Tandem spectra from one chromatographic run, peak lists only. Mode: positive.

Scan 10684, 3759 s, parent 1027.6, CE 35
strong (>30%): 599.3 600.1 702.5 830.5 955.0
medium (5-30%): 452.7 595.3 656.7 684.5 719.6 720.8 728.0 848.5 881.1 894.9 960.7 992.3 1012.2

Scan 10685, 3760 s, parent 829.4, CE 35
strong (>30%): 250.1 293.0 356.2 474.3 619.2 723.4
medium (5-30%): 265.1 291.2 310.3 338.2 355.1 500.2 602.0 810.8 811.5
weak (<5%): 309.3 446.3 455.9

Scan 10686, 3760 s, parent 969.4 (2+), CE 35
strong (>30%): 363.2 395.0 515.2 557.6 603.3 617.4 639.2 643.2 653.5 661.5 713.5 734.5 754.6 823.3 925.5 1077.2
medium (5-30%): 373.2 775.4

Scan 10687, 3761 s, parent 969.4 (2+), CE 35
strong (>30%): 607.6 755.2 807.3 818.5 895.5 925.4 933.5 1363.5
medium (5-30%): 327.2 359.3 471.3 505.3 533.1 541.4 645.4 863.7 874.4 951.4

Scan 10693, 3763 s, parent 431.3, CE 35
strong (>30%): 285.2 395.2 413.2
medium (5-30%): 149.0 173.1 187.1 189.2 227.2 229.2 255.1 257.2 267.1 283.2 301.2 351.2 367.3 369.3 377.3

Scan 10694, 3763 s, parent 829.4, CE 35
strong (>30%): 250.2 474.2 619.3 723.4
medium (5-30%): 291.2 293.1 338.3 355.1 356.1 500.2 602.2 811.4
weak (<5%): 265.0 309.1 310.2 438.1 439.4 574.3

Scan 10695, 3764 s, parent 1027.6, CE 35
strong (>30%): 599.2 600.1 702.5
medium (5-30%): 413.3 467.4 550.5 684.3 735.8 758.6 771.8 824.3 830.5 882.2 918.4 924.0 946.6 954.6 996.1

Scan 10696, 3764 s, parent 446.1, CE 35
strong (>30%): 248.9 392.9 410.7
medium (5-30%): 184.1 187.9 199.2 230.8 255.3 256.1 270.3 283.2 284.3 312.3 339.3 372.2 383.3 427.4 428.4

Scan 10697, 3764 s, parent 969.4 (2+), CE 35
strong (>30%): 469.6 659.2 665.8 713.3 755.2 807.3 912.7 925.2 1125.2
medium (5-30%): 303.3 351.3 413.6 499.0 625.3 646.8 683.2 950.8 951.6

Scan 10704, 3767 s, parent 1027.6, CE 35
strong (>30%): 599.1
medium (5-30%): 406.8 865.4
weak (<5%): 363.1 371.2 388.9 413.4 414.1 453.0 701.7 847.4 966.9 995.6 1009.8

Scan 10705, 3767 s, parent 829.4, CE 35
strong (>30%): 250.1 474.1 619.2 723.4
medium (5-30%): 291.2 293.1 338.2 355.2 356.3 500.2 602.1 811.3
weak (<5%): 265.3 282.1 309.3 310.2 429.4 439.4

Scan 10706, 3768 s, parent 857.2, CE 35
strong (>30%): 460.3 532.0 567.2 605.9 613.4 623.5 628.2 634.3 674.5 686.5 694.1 715.3 725.7 776.4 786.2 799.6 847.9
medium (5-30%): 475.2

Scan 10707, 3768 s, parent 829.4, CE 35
strong (>30%): 250.1 293.1 356.2 474.1 619.2 620.2 723.3 724.5
medium (5-30%): 251.1 291.1 292.2 338.3 475.2 500.1 602.2 603.3 811.4 812.3

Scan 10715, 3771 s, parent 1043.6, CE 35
strong (>30%): 350.9 697.3 756.3 809.4 828.1 881.3 895.5 999.5 1025.4 1027.7
medium (5-30%): 501.3 589.5 609.8 625.5 629.4 637.7 863.5 915.5

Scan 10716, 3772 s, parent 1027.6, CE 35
strong (>30%): 599.3
medium (5-30%): 371.1 389.1 421.5 438.6 443.5 542.7 571.1 572.1 683.6 701.4 717.7 719.6 863.5 865.0 865.6 967.2 991.0

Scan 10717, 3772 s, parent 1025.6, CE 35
strong (>30%): 863.8 871.7 879.4
medium (5-30%): 339.4 393.6 516.2 561.3 581.4 671.5 679.5 699.5 718.5 783.5 809.8 845.5 935.5 937.3 1007.6

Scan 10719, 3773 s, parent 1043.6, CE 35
strong (>30%): 515.2 614.1 650.1 700.2 717.9 864.7 882.6 898.3 1026.5
medium (5-30%): 457.1 500.0 552.6 569.3 586.6 700.8 724.5 880.5 908.6

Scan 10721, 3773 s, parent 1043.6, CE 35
strong (>30%): 364.2 373.2 681.7 699.5 717.6 828.8 863.6 865.6 999.6 1025.5
medium (5-30%): 351.0 556.5 629.5 709.4 775.2 879.3 946.9 977.5

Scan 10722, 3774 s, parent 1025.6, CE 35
strong (>30%): 394.6 412.7 459.7 535.5 563.6 569.6 589.6 677.5 681.9 683.7 699.4 715.7 717.6 861.8 863.7 879.4 945.8 964.5

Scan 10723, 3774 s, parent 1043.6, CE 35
strong (>30%): 336.8 393.6 562.7 622.6 687.4 699.4 700.3 735.3 864.5 898.4
medium (5-30%): 550.4 603.8 659.6 718.7 807.5 828.5 928.7 1003.6

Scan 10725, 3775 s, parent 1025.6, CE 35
strong (>30%): 599.2 865.3 982.8
medium (5-30%): 390.8 555.2 592.5 626.4 701.4 731.0 771.6 807.7 862.3 863.4 866.1 881.4 882.1 991.4 1009.3

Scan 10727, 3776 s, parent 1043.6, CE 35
strong (>30%): 321.4 333.4 380.3 407.4 475.3 476.4 491.5 493.4 569.1 591.1 605.5 717.8 828.8 845.7 848.2 851.3 1024.8 1025.5

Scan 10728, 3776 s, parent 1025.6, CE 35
strong (>30%): 289.0 429.4 479.5 533.6 571.7 591.1 681.5 699.6 845.8 879.1 907.0 1007.5
medium (5-30%): 365.3 411.3 593.4 700.9 744.8 845.1

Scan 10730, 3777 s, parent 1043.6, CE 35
strong (>30%): 984.5 1023.3 1026.3
medium (5-30%): 317.1 515.8 530.3 629.3 699.8 717.7 736.6 778.4 890.7 988.3 1008.7 1014.3

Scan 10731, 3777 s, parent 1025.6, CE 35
strong (>30%): 303.3 311.2 351.3 450.4 472.4 619.4 702.3 709.4 710.6 862.4 863.7 889.4 980.2 1008.7
medium (5-30%): 300.2 526.5 736.5 864.8

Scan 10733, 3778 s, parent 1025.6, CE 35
strong (>30%): 355.8 436.5 538.6 572.6 582.1 594.1 718.6 739.5 828.9 846.5 864.5 880.3 990.5
medium (5-30%): 430.1 645.6 733.8 828.3 862.2

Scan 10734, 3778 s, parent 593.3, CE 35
strong (>30%): 429.2 447.3 557.2 575.3
medium (5-30%): 255.2 257.1 265.1 283.2 301.2 357.3 369.2 375.3 377.3 393.3 395.1 411.1 413.2 428.4

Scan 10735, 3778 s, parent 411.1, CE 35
strong (>30%): 392.3 393.2
medium (5-30%): 149.0 207.1 211.0 213.1 227.0 243.2 281.3 283.3 297.1 337.2 350.4 365.2 370.1 375.3 383.5
weak (<5%): 239.2

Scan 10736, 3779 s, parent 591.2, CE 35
strong (>30%): 211.2 299.2 309.3 393.1 411.1 429.1 573.1
medium (5-30%): 227.1 248.9 253.2 283.2 343.2 375.0 409.4 428.3 511.4 547.6 572.1

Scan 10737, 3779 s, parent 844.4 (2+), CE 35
strong (>30%): 240.9 267.3 359.4 404.3 465.8 617.0 629.2 643.4 699.4 732.4 753.4 787.3 799.6 827.1
medium (5-30%): 343.2 563.3 728.6 786.4

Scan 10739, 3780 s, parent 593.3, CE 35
strong (>30%): 395.3 429.2 557.3 575.3
medium (5-30%): 257.3 283.0 285.0 309.3 385.0 411.3 413.2 431.2 447.2 495.2 503.4 513.9 531.0 539.3

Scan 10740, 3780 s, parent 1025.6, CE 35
strong (>30%): 399.1 510.6 686.4 699.3 812.0 911.7 944.7 982.5 1008.5
medium (5-30%): 307.3 363.2 408.5 429.2 517.6 684.5 862.5 881.1 963.2

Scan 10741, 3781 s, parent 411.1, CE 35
strong (>30%): 393.3
medium (5-30%): 187.1 249.0 253.3 317.3 370.3 374.9 392.4
weak (<5%): 230.9 239.2 283.2 291.0 295.2 297.4 323.2 347.3 365.2 368.3

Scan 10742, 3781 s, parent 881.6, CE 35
strong (>30%): 701.5 719.5 845.5 863.1
medium (5-30%): 353.5 367.0 435.3 459.5 555.3 615.2 632.9 674.5 682.9 735.6 749.3 777.1 819.5 863.9

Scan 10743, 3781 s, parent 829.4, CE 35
strong (>30%): 250.1 291.1 356.1 474.1 619.2 620.3 723.4 724.5
medium (5-30%): 251.2 293.2 310.2 338.2 475.2 500.2 602.1 603.1 811.3 812.5

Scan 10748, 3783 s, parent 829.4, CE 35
strong (>30%): 250.1 356.2 474.2 619.2 620.2 723.3 724.3
medium (5-30%): 251.2 291.2 292.3 293.2 338.0 355.3 475.2 500.2 603.2 811.3 812.4

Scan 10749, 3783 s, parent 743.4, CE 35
strong (>30%): 381.3 415.4 443.2 449.1 468.1 469.5 569.1 579.6 580.8 581.5 671.2 699.1 720.2 724.7 725.5 726.3 731.4
medium (5-30%): 743.3

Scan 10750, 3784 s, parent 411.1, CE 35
strong (>30%): 393.3
medium (5-30%): 223.1 229.2 230.4 231.1 243.3 253.3 283.3 293.4 309.2 333.4 335.2 337.2 347.3 367.3 370.2 375.4 392.2

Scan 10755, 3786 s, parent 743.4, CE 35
strong (>30%): 287.0 357.8 469.4 470.4 509.0 563.3 611.0 698.4 725.4
medium (5-30%): 271.2 367.6 413.3 467.9 526.3 555.4 579.6 689.3 694.0

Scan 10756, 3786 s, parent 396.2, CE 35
strong (>30%): 378.2
medium (5-30%): 350.2 379.3
weak (<5%): 180.1 268.2 277.0 332.3 360.2

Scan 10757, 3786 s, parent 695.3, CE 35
strong (>30%): 659.2 677.2
medium (5-30%): 287.1 375.4 391.3 393.4 445.6 447.4 451.4 497.2 505.4 515.3 532.3 533.3 624.0 633.6 641.1 676.0

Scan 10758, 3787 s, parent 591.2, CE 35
strong (>30%): 249.0 309.5 411.0 572.7 573.5
medium (5-30%): 247.1 263.2 265.2 295.4 307.2 369.3 375.2 392.8 429.5 445.4 473.5 528.9 531.5

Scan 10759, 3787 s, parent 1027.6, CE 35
strong (>30%): 554.5 701.9 702.7 750.2 796.9 848.7 866.3 1010.4
medium (5-30%): 533.9 604.5 684.5 722.8 735.2 865.5 870.2 901.1

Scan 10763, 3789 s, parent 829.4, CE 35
strong (>30%): 250.2 474.2 619.3 723.5
medium (5-30%): 291.0 293.2 355.2 356.2 500.2 602.3 811.4
weak (<5%): 265.1 309.2 310.3 338.3 438.2 697.0

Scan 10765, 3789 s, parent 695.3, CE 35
strong (>30%): 659.4 677.2
medium (5-30%): 285.2 303.3 367.2 375.2 393.3 411.4 429.3 445.3 447.2 515.3 533.1 537.2 623.4 633.1 641.2 658.7

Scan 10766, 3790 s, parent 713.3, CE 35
strong (>30%): 447.3 694.7 695.4
medium (5-30%): 255.2 257.3 283.2 383.0 385.1 411.2 429.3 445.3 446.3 496.9 533.4 612.5 638.4 659.2 677.2

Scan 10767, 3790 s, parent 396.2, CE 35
strong (>30%): 378.2
medium (5-30%): 350.2 379.4
weak (<5%): 180.0 268.3 277.1 304.3 318.3 332.3 360.4

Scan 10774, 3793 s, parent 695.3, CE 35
strong (>30%): 533.4 659.2 677.1
medium (5-30%): 257.1 283.3 285.3 367.3 392.9 411.3 429.2 445.3 447.1 515.4 532.7 537.3 555.3 623.1 641.1

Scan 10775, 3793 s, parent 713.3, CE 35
strong (>30%): 447.2 695.3
medium (5-30%): 257.2 285.3 303.2 365.3 383.1 384.1 385.1 429.2 445.3 550.5 551.5 641.2 659.4 676.8 677.4 694.3

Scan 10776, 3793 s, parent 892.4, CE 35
strong (>30%): 667.3 712.2 720.6 730.2 874.6
medium (5-30%): 550.3 564.2 605.9 635.4 694.2 706.6 721.7 746.1 784.8 796.3 855.3 857.0

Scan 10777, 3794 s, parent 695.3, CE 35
strong (>30%): 367.1 445.2 516.0 533.3 534.3 659.2 660.2 677.3 678.3
medium (5-30%): 283.1 285.2 368.2 411.2 446.3 515.1 555.3 641.1 642.2

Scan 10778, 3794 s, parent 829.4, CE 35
strong (>30%): 250.1 474.3 619.2 723.5
medium (5-30%): 291.2 293.0 338.3 355.1 356.1 500.1 602.2 811.5
weak (<5%): 265.1 309.1 310.2 438.0 574.4 767.1

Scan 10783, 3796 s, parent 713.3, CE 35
strong (>30%): 447.2 677.3 695.3
medium (5-30%): 257.3 285.3 303.2 347.3 383.2 384.1 385.2 429.3 495.2 533.2 641.4 659.2 694.3
weak (<5%): 227.1 348.1

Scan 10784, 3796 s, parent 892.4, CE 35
strong (>30%): 669.4 721.0 729.8 730.6 745.7 778.6 789.6 844.2 873.3 874.4
medium (5-30%): 277.0 309.5 449.2 567.7 606.0 668.1 698.6 837.5

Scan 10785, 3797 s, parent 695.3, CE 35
strong (>30%): 367.3 368.2 445.3 515.3 533.1 659.3 660.2 677.2 678.2
medium (5-30%): 393.3 411.2 429.3 446.2 447.3 505.4 534.2 641.3 642.3

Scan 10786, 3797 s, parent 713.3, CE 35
strong (>30%): 385.1 447.2 695.1 696.2
medium (5-30%): 229.1 256.7 286.2 303.1 384.2 386.2 393.4 429.3 446.3 448.2 660.2 667.2 677.3 678.3

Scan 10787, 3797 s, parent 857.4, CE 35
strong (>30%): 447.4 694.9 839.2
medium (5-30%): 267.2 285.2 301.4 395.4 445.5 475.4 547.2 645.5 656.4 663.3 695.7 726.9 767.1 825.3 837.9

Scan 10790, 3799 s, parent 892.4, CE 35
strong (>30%): 373.4 557.4 564.4 605.4 668.6 677.6 729.6 730.5 745.6 802.6 821.3 874.5
medium (5-30%): 253.3 256.2 493.7 507.3 720.8 757.0

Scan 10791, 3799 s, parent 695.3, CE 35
strong (>30%): 367.2 445.2 515.2 533.2 659.3 660.3 677.2 678.3
medium (5-30%): 257.1 285.3 368.2 446.3 447.3 497.2 516.3 534.3 537.3 641.1

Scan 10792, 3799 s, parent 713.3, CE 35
strong (>30%): 385.2 447.2 695.2 696.2
medium (5-30%): 230.2 257.3 286.3 303.2 350.4 383.2 384.4 386.1 448.3 642.1 659.4 660.5 677.2 678.3

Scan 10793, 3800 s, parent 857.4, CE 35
strong (>30%): 303.2 447.2 677.3 695.0 820.6
medium (5-30%): 256.9 285.4 291.4 301.5 371.1 489.7 561.1 595.4 651.1 693.7 741.7 807.8 839.3

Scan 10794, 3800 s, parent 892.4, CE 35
strong (>30%): 352.1 455.3 568.3 619.2 629.3 647.7 728.4 747.0 831.3 857.5 865.8 869.0 875.7
medium (5-30%): 461.3 581.4 587.1 731.6 819.0

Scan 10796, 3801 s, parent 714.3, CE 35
strong (>30%): 385.1 386.2 695.1 696.2
medium (5-30%): 285.3 297.2 303.3 347.2 383.4 384.1 447.3 448.2 633.1 659.1 660.5 668.4 677.1 678.2

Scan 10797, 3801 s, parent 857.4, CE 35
strong (>30%): 447.4 695.0 838.4 839.4
medium (5-30%): 267.2 275.3 303.5 323.4 411.3 633.5 641.2 649.5 658.1 677.3 683.6 712.5 731.0 840.1

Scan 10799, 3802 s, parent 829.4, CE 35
strong (>30%): 250.2 619.3 723.4
medium (5-30%): 291.2 293.2 356.2 474.2 500.1 602.2 618.7 811.4
weak (<5%): 265.0 310.3 338.2 355.0 438.0 574.3 697.1

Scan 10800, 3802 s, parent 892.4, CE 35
strong (>30%): 267.2 406.9 522.7 539.5 556.2 565.4 662.5 677.2 685.0 721.9 861.4 875.5
medium (5-30%): 645.6 730.2 833.3 849.1

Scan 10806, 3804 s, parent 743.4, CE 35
strong (>30%): 297.3 337.5 412.7 417.3 579.4 611.2 699.4
medium (5-30%): 287.2 289.2 397.3 399.4 426.3 451.1 526.4 567.4 685.6 721.6 724.8

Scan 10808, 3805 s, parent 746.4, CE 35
strong (>30%): 445.3 584.4
medium (5-30%): 255.2 283.3 301.1 463.2 489.1 531.4 566.4 693.2 711.2 728.3
weak (<5%): 231.2 427.3 444.7 448.1 639.4 729.5

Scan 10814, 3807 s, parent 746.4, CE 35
strong (>30%): 445.3 584.3
medium (5-30%): 255.3 258.8 283.2 301.1 443.0 463.1 531.2 566.2 675.1 693.3 702.0 727.5 728.4
weak (<5%): 227.1 409.2 529.0

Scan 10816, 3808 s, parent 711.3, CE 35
strong (>30%): 383.2 445.3 693.2
medium (5-30%): 283.4 301.2 329.3 346.5 347.3 365.2 382.4 384.2 399.2 463.3 554.8 585.4 674.3 675.0 692.4

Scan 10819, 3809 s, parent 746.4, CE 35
strong (>30%): 445.2 584.4
medium (5-30%): 255.1 283.1 301.2 409.4 462.7 463.3 495.4 531.1 566.1 583.8 631.0 675.4 684.7 693.2 711.2 728.3

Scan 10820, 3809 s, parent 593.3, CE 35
strong (>30%): 557.3 575.4
medium (5-30%): 255.0 265.0 309.2 311.0 333.3 337.2 369.3 377.2 393.4 395.4 413.1 429.4 431.4 447.3 549.3 556.7

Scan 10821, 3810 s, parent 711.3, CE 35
strong (>30%): 383.2 445.2 693.4
medium (5-30%): 253.3 255.1 281.1 283.3 301.2 327.4 347.2 382.1 549.0 585.2 586.2 623.4 667.1 675.1 692.5

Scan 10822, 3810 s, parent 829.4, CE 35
strong (>30%): 250.1 291.1 356.2 474.1 619.2 620.3 723.3
medium (5-30%): 292.1 293.2 310.2 338.1 355.0 475.3 500.2 602.4 724.5 811.3 812.4

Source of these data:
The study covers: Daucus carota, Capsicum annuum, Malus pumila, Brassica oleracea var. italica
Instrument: LTQ-FT (Thermo Fisher Scientific)
Run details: organism: Capsicum annuum; isolate: KDRI2022_SE62_KP008; tissue: fruit
Title: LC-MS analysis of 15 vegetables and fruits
